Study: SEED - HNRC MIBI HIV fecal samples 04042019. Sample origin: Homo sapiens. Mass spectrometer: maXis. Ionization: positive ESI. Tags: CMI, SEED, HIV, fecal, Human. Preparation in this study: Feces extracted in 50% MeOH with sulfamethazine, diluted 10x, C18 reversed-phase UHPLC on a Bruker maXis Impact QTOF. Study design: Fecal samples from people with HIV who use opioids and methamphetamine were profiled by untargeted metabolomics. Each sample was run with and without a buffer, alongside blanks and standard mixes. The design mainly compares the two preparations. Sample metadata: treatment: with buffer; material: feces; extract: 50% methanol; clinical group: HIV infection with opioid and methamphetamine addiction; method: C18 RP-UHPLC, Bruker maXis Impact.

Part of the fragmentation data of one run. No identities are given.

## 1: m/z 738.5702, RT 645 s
strong [25-100%]:
738.570
weak [0-25%]:
339.269	419.257	454.297	474.343	475.349	476.351	625.395	663.542	664.527	670.433	675.500	701.518	720.574	735.506	735.834	736.168	736.504	736.599	736.844

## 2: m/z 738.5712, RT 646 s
strong [25-100%]:
738.571
weak [0-25%]:
80.949	82.946	317.212	414.308	417.243	419.260	436.285	454.295	474.346	475.350	476.342	663.543	664.543	669.426	675.497	679.539	701.513	702.515	703.515	720.554	735.511	735.834	736.171	736.519	736.576

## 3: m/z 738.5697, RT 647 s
strong [25-100%]:
738.570
weak [0-25%]:
80.949	414.307	417.240	419.260	436.286	454.296	455.307	474.345	475.352	481.359	663.537	664.539	675.491	676.499	679.532	680.535	701.517	702.517	703.515	720.562	721.564	735.453	735.504	735.829	736.186	736.506

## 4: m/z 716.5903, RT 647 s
strong [25-100%]:
339.272	414.304	415.310	713.452	714.455
weak [0-25%]:
135.120	147.119	158.082	161.135	201.165	211.151	213.165	215.183	229.160	229.196	243.178	243.214	252.161	278.178	304.192	318.212	321.258	322.265	340.275	416.309	463.360	465.368	675.497

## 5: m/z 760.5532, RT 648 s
strong [25-100%]:
701.513	757.478	758.482	760.554
weak [0-25%]:
419.259	476.283	477.281	481.372	679.523	702.517	703.515	757.365	757.598	758.592

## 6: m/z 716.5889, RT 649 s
strong [25-100%]:
414.304	713.451	714.453
weak [0-25%]:
135.118	147.119	149.135	158.083	159.117	191.145	201.164	211.153	213.166	215.183	229.162	229.201	297.227	304.194	321.262	339.270	340.277	415.310	419.253	463.359	464.361	465.364	675.498	676.505	677.503

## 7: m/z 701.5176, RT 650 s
strong [25-100%]:
419.257	701.516
weak [0-25%]:
223.068	321.259	327.230	341.022	355.073	357.069	371.107	414.310	420.264	429.086	625.396	669.426	699.467	699.557	699.616

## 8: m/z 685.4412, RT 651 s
strong [25-100%]:
685.442
weak [0-25%]:
329.249	433.318	683.525	683.607

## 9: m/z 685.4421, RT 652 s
strong [25-100%]:
685.442
weak [0-25%]:
683.533

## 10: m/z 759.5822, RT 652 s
strong [25-100%]:
757.477	759.582
weak [0-25%]:
97.078	101.072	102.067	311.287	419.264	420.266	607.403	679.534	701.514	702.518	703.529	756.578	756.630	757.346

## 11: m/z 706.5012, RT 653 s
strong [25-100%]:
551.332	663.457	706.503
weak [0-25%]:
277.218	355.072	419.247	440.210	493.323	495.271	496.281	552.347	607.399	608.402	625.395	664.472	703.424	703.547	704.558

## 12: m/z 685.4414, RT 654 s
strong [25-100%]:
685.442
weak [0-25%]:
685.539

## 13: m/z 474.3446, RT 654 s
strong [25-100%]:
474.345
weak [0-25%]:
208.045	209.051	210.045	210.059

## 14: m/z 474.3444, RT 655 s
strong [25-100%]:
474.344
weak [0-25%]:
208.045	209.051	210.054

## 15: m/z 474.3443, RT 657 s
strong [25-100%]:
474.345
weak [0-25%]:
208.045	209.052	210.055

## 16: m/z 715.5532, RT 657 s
strong [25-100%]:
713.451	715.555
weak [0-25%]:
339.271	357.283	460.282	464.369	712.668	713.570	713.605

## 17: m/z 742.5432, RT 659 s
strong [25-100%]:
742.543
weak [0-25%]:
80.951	397.273	419.258	420.253	460.232	460.283	461.286	462.295	463.353	474.345	476.345	477.348	681.548	682.546	701.514	703.521	704.531	740.182	740.529	740.607	740.850

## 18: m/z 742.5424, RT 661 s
strong [25-100%]:
742.543
weak [0-25%]:
419.256	420.260	460.286	461.290	474.348	615.518	681.535	682.568	701.522	739.591	739.649	740.176	740.507	740.845

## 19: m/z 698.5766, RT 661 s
strong [25-100%]:
323.277	341.288	416.320
weak [0-25%]:
76.041	135.119	147.119	149.136	159.121	172.100	173.133	177.130	189.168	203.179	213.166	217.201	226.148	227.180	229.196	294.213	306.211	308.226	324.280	334.248	342.293	417.324	418.320	419.257	695.550

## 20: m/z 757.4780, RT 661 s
strong [25-100%]:
757.478
weak [0-25%]:
416.318	419.252	456.210	472.245	474.239	625.534	701.522	702.523	754.852	755.194	755.462	755.523	755.599	755.849

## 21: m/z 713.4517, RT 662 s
strong [25-100%]:
713.450
weak [0-25%]:
352.327	460.285	461.287	462.285	644.530	710.590	710.971	711.166	711.228	711.469	711.569	711.724

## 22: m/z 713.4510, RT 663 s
strong [25-100%]:
713.450
weak [0-25%]:
237.084	460.231	460.284	461.289	472.330	589.486	641.520	642.520	643.527	710.576	711.224	711.486	711.581

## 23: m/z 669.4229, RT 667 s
strong [25-100%]:
669.425
weak [0-25%]:
282.284	323.273	341.289	416.321	589.496	666.614	667.440	667.529	667.573

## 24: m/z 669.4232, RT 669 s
strong [25-100%]:
669.423
weak [0-25%]:
416.318	615.503	666.625	666.941	667.202	667.436	667.550

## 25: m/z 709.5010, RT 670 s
strong [25-100%]:
641.515	642.518
weak [0-25%]:
89.060	121.067	277.217	321.245	359.266	403.248	444.330	474.354	642.448	643.505	706.521	706.998	707.171	707.559

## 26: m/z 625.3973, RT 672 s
strong [25-100%]:
622.032	625.396
weak [0-25%]:
248.983	292.927	331.953	351.963	361.149	393.974	413.982	455.991	457.976	475.997	477.993	540.010	541.028	558.020	559.023	623.035	623.466	623.519

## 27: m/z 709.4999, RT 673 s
strong [25-100%]:
641.519	642.520	643.530	707.180
weak [0-25%]:
89.062	187.038	444.336	472.325	607.410	625.396	707.570

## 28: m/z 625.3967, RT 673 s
strong [25-100%]:
622.034	625.397
weak [0-25%]:
331.954	355.076	359.028	393.973	413.981	415.980	455.992	476.002	477.993	540.010	541.007	558.019	622.964	623.037	623.468	623.513

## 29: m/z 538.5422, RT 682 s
strong [25-100%]:
282.282
weak [0-25%]:
199.096	254.250	257.251	265.256	281.298	283.285	284.291	299.308	300.313	538.537

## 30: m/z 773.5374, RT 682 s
strong [25-100%]:
773.533
weak [0-25%]:
223.067	327.228	609.492	639.542	640.535	703.541	713.449	771.629

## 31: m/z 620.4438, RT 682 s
strong [25-100%]:
327.232	475.995	477.991	540.010	558.018	583.472
weak [0-25%]:
289.951	290.930	301.213	328.236	331.955	333.955	373.960	393.978	413.983	414.977	415.979	455.994	496.009	541.019	559.026	559.514	561.489	584.474	585.479	617.570	618.497	620.447

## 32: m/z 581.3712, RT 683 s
strong [25-100%]:
581.370
weak [0-25%]:
215.090	259.119	282.284	301.214	302.216	327.230	328.234	579.353	579.509

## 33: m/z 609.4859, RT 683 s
strong [25-100%]:
327.229	609.489
weak [0-25%]:
328.136	328.233	329.234

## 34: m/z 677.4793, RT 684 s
strong [25-100%]:
327.230	328.233	609.490	610.488
weak [0-25%]:
357.196	611.491	674.594	675.562

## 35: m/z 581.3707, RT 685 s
strong [25-100%]:
581.369
weak [0-25%]:
127.042	301.214	302.219	327.231	328.232	554.535	579.401	579.499

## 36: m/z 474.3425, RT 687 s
strong [25-100%]:
474.343
weak [0-25%]:
208.044	471.334	472.335

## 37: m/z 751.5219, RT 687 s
strong [25-100%]:
703.528	704.531	751.516
weak [0-25%]:
89.060	133.087	165.091	277.218	419.211	419.256	420.260	472.328	559.531	669.422	670.422	705.543	706.542	734.549	748.534	749.535	749.645	750.013

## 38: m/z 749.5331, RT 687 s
strong [25-100%]:
703.530	704.532
weak [0-25%]:
233.186	327.236	419.258	420.262	669.424	682.544	705.533	745.881	747.602

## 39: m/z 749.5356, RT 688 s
strong [25-100%]:
703.527	704.532
weak [0-25%]:
419.259	420.257	669.423	670.413	681.551	705.534	706.533	745.509	746.182	747.505	747.595	749.524

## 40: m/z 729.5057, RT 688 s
strong [25-100%]:
729.505
weak [0-25%]:
233.191	321.240	581.359	669.425	685.440	686.446	691.604	726.499	726.593	727.533	727.581

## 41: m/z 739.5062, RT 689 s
strong [25-100%]:
474.343	475.343	703.529	704.527
weak [0-25%]:
80.950	472.328	476.345	522.319	669.427	670.441	681.546	705.534	736.576	737.504	737.590

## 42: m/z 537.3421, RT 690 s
strong [25-100%]:
537.343
weak [0-25%]:
155.065	186.089	281.298	282.281	283.283	284.290	287.149	299.307	300.313	425.227	534.510	535.510

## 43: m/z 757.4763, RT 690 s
strong [25-100%]:
757.474
weak [0-25%]:
327.238	419.251	703.534	755.445	755.563	755.614

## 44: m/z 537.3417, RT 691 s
strong [25-100%]:
537.342
weak [0-25%]:
186.091	199.095	281.298	282.282	283.285	284.288	299.307	300.184	534.518	535.325	535.513

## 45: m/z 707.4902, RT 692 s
strong [25-100%]:
444.332	643.542	707.492
weak [0-25%]:
187.034	445.337	494.324	537.347	625.402	644.522	704.526	704.573

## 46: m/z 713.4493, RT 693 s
strong [25-100%]:
713.451
weak [0-25%]:
500.308	500.803	643.531	644.529	645.532	710.151	711.583

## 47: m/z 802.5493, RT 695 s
strong [25-100%]:
802.551
weak [0-25%]:
277.220	495.265	713.464	714.443	757.474	800.084

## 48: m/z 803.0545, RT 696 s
strong [25-100%]:
801.503	803.052
weak [0-25%]:
277.214	581.364	713.448	714.475	757.481	758.493	779.198	800.567

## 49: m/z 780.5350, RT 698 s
strong [25-100%]:
780.540
weak [0-25%]:
233.190	277.220	451.234	625.392	643.532	669.420	713.446	714.446	757.492	777.023	777.589	778.548	778.867

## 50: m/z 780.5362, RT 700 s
strong [25-100%]:
780.539
weak [0-25%]:
233.192	277.216	495.248	537.344	581.358	617.509	625.398	643.526	644.534	669.415	713.454	714.467	757.472	776.769	777.250	777.502	778.860

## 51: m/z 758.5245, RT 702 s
strong [25-100%]:
758.523
weak [0-25%]:
225.129	233.191	438.283	451.228	581.358	625.394	669.431	713.454	755.610	756.042	756.611
